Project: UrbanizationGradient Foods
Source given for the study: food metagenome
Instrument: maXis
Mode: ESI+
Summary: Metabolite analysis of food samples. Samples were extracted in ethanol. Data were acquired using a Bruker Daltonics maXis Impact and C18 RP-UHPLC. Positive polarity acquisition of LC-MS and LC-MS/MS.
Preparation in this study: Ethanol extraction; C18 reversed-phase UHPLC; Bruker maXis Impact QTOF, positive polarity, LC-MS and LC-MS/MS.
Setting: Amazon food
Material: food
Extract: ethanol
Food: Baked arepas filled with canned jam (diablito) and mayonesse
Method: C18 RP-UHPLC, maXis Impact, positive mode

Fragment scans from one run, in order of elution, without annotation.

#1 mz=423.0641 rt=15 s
- 365.1056|100.0
- 203.0524|68.8
- 185.0417|26.5
- 366.1089|13.6
- 367.1138|4.0
- 204.0563|3.6
- 258.1085|1.8
- 240.0985|1.4
- 205.0613|1.4
- 186.0449|1.4
- 80.9481|1.1
- 221.0633|1.1

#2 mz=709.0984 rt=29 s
- 622.0305|100.0
- 88.0758|21.2
- 623.0279|12.8
- 624.0256|4.7

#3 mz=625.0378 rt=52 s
- 622.0289|100.0
- 623.0317|20.8
- 540.0064|12.1
- 477.9900|4.6
- 558.0168|3.8
- 393.9720|2.9
- 475.9946|2.4
- 455.9887|2.3
- 415.9731|1.9
- 541.0081|1.7
- 413.9769|1.6
- 331.9536|1.2
- 351.9592|1.0

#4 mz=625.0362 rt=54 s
- 622.0288|100.0
- 623.0318|20.0
- 540.0061|11.6
- 477.9901|4.7
- 558.0164|4.1
- 393.9703|2.8
- 475.9944|2.6
- 455.9877|2.1
- 541.0086|1.8
- 415.9732|1.8
- 413.9778|1.7
- 331.9531|1.4
- 351.9596|1.1

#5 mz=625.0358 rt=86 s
- 622.0286|100.0
- 623.0315|20.2
- 540.0061|11.3
- 477.9897|4.6
- 558.0175|3.6
- 475.9934|2.5
- 393.9702|2.4
- 455.9872|2.2
- 415.9722|1.8
- 541.0090|1.8
- 413.9756|1.6
- 331.9532|1.3

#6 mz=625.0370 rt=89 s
- 622.0286|100.0
- 623.0318|20.7
- 540.0057|11.5
- 477.9890|4.4
- 558.0162|3.9
- 475.9947|2.5
- 393.9706|2.4
- 455.9872|2.3
- 413.9763|1.8
- 541.0092|1.8
- 415.9734|1.5
- 331.9539|1.3

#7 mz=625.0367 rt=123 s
- 622.0289|100.0
- 623.0319|20.8
- 540.0057|11.9
- 477.9897|4.9
- 558.0151|3.8
- 393.9705|2.8
- 455.9868|2.6
- 475.9953|2.3
- 541.0089|1.8
- 415.9724|1.7
- 413.9775|1.5
- 331.9529|1.4
- 351.9608|1.3

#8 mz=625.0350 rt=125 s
- 622.0291|100.0
- 623.0318|20.5
- 540.0066|12.6
- 477.9901|4.9
- 558.0163|3.9
- 393.9696|2.5
- 475.9935|2.5
- 455.9868|2.2
- 541.0096|1.8
- 413.9775|1.8
- 415.9729|1.6
- 331.9539|1.5
- 289.9432|1.0

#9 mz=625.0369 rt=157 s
- 622.0290|100.0
- 623.0315|20.2
- 540.0069|12.2
- 477.9894|5.0
- 558.0167|4.2
- 393.9703|2.7
- 475.9932|2.6
- 455.9884|2.2
- 541.0096|2.0
- 413.9766|1.7
- 415.9739|1.5
- 331.9553|1.4
- 351.9601|1.0

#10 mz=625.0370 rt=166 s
- 622.0286|100.0
- 623.0318|20.9
- 540.0059|12.2
- 477.9886|4.6
- 558.0160|3.9
- 475.9935|2.7
- 393.9709|2.5
- 455.9869|2.3
- 413.9767|1.9
- 541.0087|1.8
- 415.9734|1.7
- 331.9543|1.4

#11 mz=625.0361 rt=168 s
- 622.0291|100.0
- 623.0326|20.3
- 540.0065|11.4
- 477.9891|4.3
- 558.0170|3.7
- 393.9708|2.7
- 475.9941|2.5
- 455.9871|2.1
- 413.9767|1.5
- 541.0075|1.5
- 415.9718|1.4
- 331.9553|1.2

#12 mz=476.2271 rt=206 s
- 221.0805|100.0
- 222.0847|12.3
- 177.0528|10.4
- 417.1518|7.1
- 223.0862|3.0
- 476.2249|2.8
- 289.9303|1.8

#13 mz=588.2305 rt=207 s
- 220.1194|100.0
- 588.2292|60.4
- 558.0156|34.4
- 202.1063|31.5
- 586.0475|27.2
- 382.1711|16.2
- 160.0645|13.8
- 221.1254|8.0
- 207.0723|7.1
- 203.1111|5.8
- 383.1781|5.6
- 559.0237|5.5
- 209.0750|5.3

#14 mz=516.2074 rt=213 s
- 220.1193|100.0
- 516.2105|78.1
- 202.1102|64.2
- 148.0619|37.8
- 221.1217|20.2
- 135.0433|18.0
- 160.0636|16.0
- 80.9478|7.1
- 203.1102|6.4
- 149.0700|6.2
- 136.0484|5.4
- 271.1155|5.4

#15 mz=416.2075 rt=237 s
- 357.1328|100.0
- 358.1378|19.1
- 107.0501|10.5
- 203.0711|9.3
- 359.1395|7.3
- 253.0830|5.4
- 175.0318|4.8
- 219.0620|4.5
- 121.0266|4.0
- 313.1040|3.9
- 123.0392|3.8
- 197.0829|3.5
- 258.0778|3.2
- 131.0513|3.2

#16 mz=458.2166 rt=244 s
- 381.1331|100.0
- 399.1450|40.3
- 382.1387|38.0
- 369.1336|34.1
- 309.1167|12.5
- 349.1060|10.9
- 370.1392|10.9
- 383.1439|9.2
- 277.0838|8.3
- 400.1487|6.9
- 137.0592|6.0
- 307.1016|5.7
- 273.0869|5.7
- 366.1017|5.6
- 135.1174|5.3
- 262.1007|5.3
- 279.1029|5.2
- 262.0618|4.8
- 248.0830|4.6
- 263.0867|4.6

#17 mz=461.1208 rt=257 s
- 236.0682|100.0
- 402.0453|79.2
- 358.0186|34.4
- 163.0386|25.0
- 207.0668|19.8
- 167.9938|19.3
- 403.0490|18.2
- 237.0707|15.9
- 174.0304|13.7
- 235.0585|13.4
- 190.0636|13.1
- 461.1198|11.5
- 164.0465|11.2
- 404.0520|9.6
- 151.0410|9.3
- 360.0159|9.0
- 208.0360|7.9
- 192.0373|7.0
- 330.0257|5.3
- 209.0391|4.7
- 193.0476|4.3
- 152.0411|4.2
- 91.0543|4.2
- 237.1190|4.1
- 179.1050|4.0
- 251.1238|4.0
- 213.1227|4.0
- 297.0465|4.0

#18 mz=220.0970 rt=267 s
- 146.0602|100.0
- 128.0482|45.4
- 177.0484|14.2
- 109.0130|11.1
- 147.0654|7.6
- 107.0856|7.1
- 175.1476|6.8
- 203.1403|6.2
- 129.0525|5.5
- 123.0782|5.3
- 145.1003|5.2
- 204.1464|5.2
- 118.0411|5.0

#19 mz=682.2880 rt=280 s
- 221.0809|100.0
- 207.0653|20.1
- 623.2138|15.5
- 222.0849|11.8
- 682.2872|11.2
- 123.0397|9.5
- 267.1216|6.9
- 179.0713|5.8
- 147.0428|5.4
- 211.0941|4.5
- 137.0556|4.4
- 242.8871|4.3

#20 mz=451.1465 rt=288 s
- 114.0666|100.0
- 266.1496|61.2
- 238.1555|38.0
- 177.0542|22.6
- 284.1611|18.0
- 267.1515|17.2
- 256.1665|13.8
- 210.1607|9.1
- 145.0283|5.9
- 248.1415|5.3
- 193.0817|4.1
- 167.9950|3.6
- 140.0478|3.4
- 235.1288|3.0
- 239.1582|3.0
- 168.1379|2.8
- 257.1678|2.7
- 285.1636|2.7
- 97.0640|2.7

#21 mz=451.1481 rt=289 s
- 114.0660|100.0
- 266.1495|60.1
- 238.1555|31.7
- 284.1613|18.9
- 177.0548|11.3
- 256.1673|11.3
- 267.1529|9.6
- 136.0614|9.4
- 145.0271|8.1
- 115.0707|7.4
- 210.1598|6.8
- 157.0151|5.9
- 152.0773|5.8
- 209.0796|5.6
- 121.0981|5.5
- 140.0457|4.7
- 169.0859|4.4
- 168.1393|4.3
- 88.0728|4.1

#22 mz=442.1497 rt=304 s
- 355.0803|100.0
- 442.1517|62.1
- 222.1118|21.8
- 356.0863|21.4
- 329.1006|19.5
- 233.0432|8.5
- 325.0774|4.1
- 223.1167|4.0
- 340.0565|3.9
- 398.1240|3.8
- 330.1065|3.7
- 324.0608|3.7
- 137.0594|3.3
- 412.1429|3.2
- 179.0676|3.1
- 323.0595|3.1
- 207.0916|3.0
- 197.0790|2.8
- 123.0409|2.7
- 193.0831|2.7
- 251.1275|2.7
- 237.1080|2.6
- 86.0620|2.6
- 169.0851|2.6
- 121.0613|2.5
- 312.0663|2.5
- 357.0982|2.4
- 183.0593|2.3

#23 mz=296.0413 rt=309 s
- 167.9935|100.0
- 169.9884|14.1
- 168.9958|12.7
- 81.0713|4.4
- 139.0083|4.2
- 123.0785|4.2
- 136.0225|4.1
- 221.1260|3.6
- 237.1076|3.2
- 98.9744|2.8
- 179.0691|2.8
- 135.0146|2.7

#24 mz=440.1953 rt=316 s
- 177.0548|100.0
- 145.0284|48.3
- 325.1048|23.1
- 123.0420|19.9
- 237.1112|17.5
- 117.0327|11.2
- 351.0915|10.9
- 147.0461|10.5
- 235.1348|10.5
- 293.0823|9.4
- 239.0899|9.1
- 265.0789|8.8
- 137.0968|8.8
- 253.1053|7.6
- 193.0829|7.2
- 209.0776|6.9
- 295.0915|6.8
- 234.0758|6.7
- 165.0538|6.3
- 251.0851|6.3
- 113.0595|6.0
- 195.1022|6.0
- 197.0790|5.3
- 253.1350|5.3

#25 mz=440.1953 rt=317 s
- 177.0545|100.0
- 145.0284|56.4
- 308.0674|23.4
- 351.0860|15.5
- 178.0582|12.0
- 149.0592|6.9
- 146.0307|5.7
- 117.0326|4.7
- 422.1635|4.5
- 325.1101|4.4
- 440.1903|3.9
- 223.0958|3.1
- 309.0711|2.8
- 197.0787|2.8
- 201.0567|2.7
- 193.0862|2.6
- 163.0742|2.5
- 235.0936|2.3
- 352.0896|2.2
- 237.1098|2.2
- 235.1284|2.1
- 209.0792|2.1
- 293.0774|1.8
- 177.0878|1.7
- 137.0953|1.6
- 191.0309|1.6
- 251.0950|1.6
- 124.0874|1.6

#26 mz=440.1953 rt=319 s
- 177.0543|100.0
- 145.0282|58.2
- 308.0681|19.8
- 117.0317|17.9
- 351.0859|14.6
- 149.0587|13.3
- 178.0579|12.8
- 309.0723|7.8
- 422.1602|7.5
- 423.1620|6.1
- 123.0416|6.0
- 209.0832|5.6
- 325.1046|5.5
- 123.0804|5.1
- 179.0646|4.3
- 325.1592|3.9
- 253.1046|3.9
- 237.1079|3.5
- 251.1278|3.4
- 111.0794|3.4
- 351.1675|3.1
- 251.0912|3.1
- 352.0988|3.0
- 297.1130|3.0
- 181.0825|2.9
- 151.0737|2.9
- 369.1844|2.9
- 146.0338|2.9

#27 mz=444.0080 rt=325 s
- 207.0044|100.0
- 234.9994|56.3
- 167.9930|54.5
- 179.9935|47.8
- 277.0206|32.8
- 165.9778|27.3
- 208.0072|11.7
- 168.9949|7.8
- 236.0007|6.8
- 209.0015|6.5
- 180.9964|5.5
- 278.0238|4.8
- 236.9957|4.3
- 181.9916|3.6
- 169.9891|3.3
- 163.0307|2.9
- 110.0341|2.6
- 244.0382|2.2
- 166.9829|2.0
- 279.0228|1.8
- 193.9739|1.6
- 123.0409|1.0

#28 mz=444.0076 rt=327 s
- 207.0043|100.0
- 234.9986|52.9
- 179.9929|44.1
- 167.9932|41.7
- 277.0208|26.5
- 165.9785|22.0
- 208.0061|12.7
- 209.0006|8.4
- 236.0011|8.3
- 168.9967|5.3
- 236.9954|5.2
- 169.9888|4.5
- 180.9942|3.9
- 181.9895|3.6
- 278.0261|3.4
- 98.0355|3.2
- 271.1128|2.3
- 193.9731|2.3
- 279.0173|2.1
- 195.1020|2.0
- 166.9841|2.0
- 123.0789|1.8
- 197.0806|1.6
- 283.1156|1.6
- 163.0325|1.6
- 223.0970|1.6
- 123.0404|1.5
- 244.0450|1.4

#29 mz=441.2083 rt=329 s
- 207.0042|100.0
- 179.9929|44.9
- 234.9984|42.9
- 167.9935|35.9
- 165.9796|17.0
- 277.0211|14.4
- 177.0568|13.0
- 123.0431|11.0
- 208.0065|10.0
- 163.0753|8.9
- 181.0798|7.0
- 255.1213|6.1
- 179.0693|6.1
- 235.9912|5.7
- 237.1126|5.4
- 121.0640|5.3
- 110.0362|4.5
- 123.0802|4.5
- 311.1442|4.5
- 167.0672|4.4
- 193.0886|4.4

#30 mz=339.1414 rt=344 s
- 167.9938|100.0
- 320.0775|24.5
- 166.9871|11.3
- 209.0833|10.6
- 169.0002|10.0
- 81.0691|8.9
- 181.0842|7.2
- 169.9925|7.0
- 170.9915|5.3
- 123.0435|4.9
- 151.0358|4.9
- 175.1091|4.8
- 322.0772|4.8
- 107.0860|4.5
- 123.0807|4.4
- 163.0326|4.3
- 80.9477|4.3
- 111.0790|4.3
